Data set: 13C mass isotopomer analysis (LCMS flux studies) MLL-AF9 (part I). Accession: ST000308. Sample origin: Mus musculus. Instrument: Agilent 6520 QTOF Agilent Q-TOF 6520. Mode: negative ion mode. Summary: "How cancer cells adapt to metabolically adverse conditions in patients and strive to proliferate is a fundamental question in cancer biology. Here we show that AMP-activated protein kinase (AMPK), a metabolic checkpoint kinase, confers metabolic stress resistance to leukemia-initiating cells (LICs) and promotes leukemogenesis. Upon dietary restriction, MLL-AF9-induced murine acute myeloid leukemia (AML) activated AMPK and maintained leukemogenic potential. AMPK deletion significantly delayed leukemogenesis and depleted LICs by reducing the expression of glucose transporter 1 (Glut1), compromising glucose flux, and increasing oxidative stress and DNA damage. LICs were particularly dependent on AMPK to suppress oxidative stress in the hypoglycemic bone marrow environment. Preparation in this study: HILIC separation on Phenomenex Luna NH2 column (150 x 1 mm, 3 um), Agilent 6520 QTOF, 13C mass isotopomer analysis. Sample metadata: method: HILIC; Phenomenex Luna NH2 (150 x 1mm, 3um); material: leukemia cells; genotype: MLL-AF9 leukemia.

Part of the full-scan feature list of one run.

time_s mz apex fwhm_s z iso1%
166 824.574 5.1e3 73 - -
166 760.515 4.0e3 30 1 68
166 526.291 2.9e3 11 1 38
166 813.538 2.7e3 28 1 61
166 766.504 2.1e3 10 - -
166 304.065 2.0e3 27 - -
166 312.906 1.6e3 36 - -
166 662.567 1.5e3 18 - -
166 528.301 1.2e3 10 - -
167 765.475 4.0e3 9 - -
167 787.519 3.0e3 18 1 61
167 685.435 1.5e3 11 - -
167 776.543 1.4e3 16 - -
168 569.252 2.1e3 9 1 52
168 756.507 1.6e3 7 1 68
168 208.935 1.4e3 16 - -
169 762.495 4.1e3 30 - -
169 172.957 2.4e3 72 - -
169 303.230 2.3e3 11 - -
169 251.130 1.5e3 11 - -
169 715.464 1.4e3 9 - -
170 488.313 3.4e3 11 - -
170 741.475 2.4e3 11 - -
170 326.037 1.7e3 41 - -
170 406.260 1.4e3 10 1 45
170 199.169 1.3e3 41 - -
171 183.011 4.4e3 12 - -
171 285.049 3.4e3 25 1 21
171 729.473 2.9e3 6 - -
171 789.526 2.6e3 17 1 64
171 520.258 2.5e3 8 - -
171 843.620 2.0e3 14 - -
171 806.531 1.9e3 30 - -
171 129.092 1.5e3 10 - -
171 232.923 1.4e3 39 - -
171 329.092 1.3e3 75 - -
171 270.057 1.2e3 10 - -
172 556.241 2.3e3 11 1 56
172 504.306 2.2e3 12 1 41
172 703.520 2.1e3 12 - -
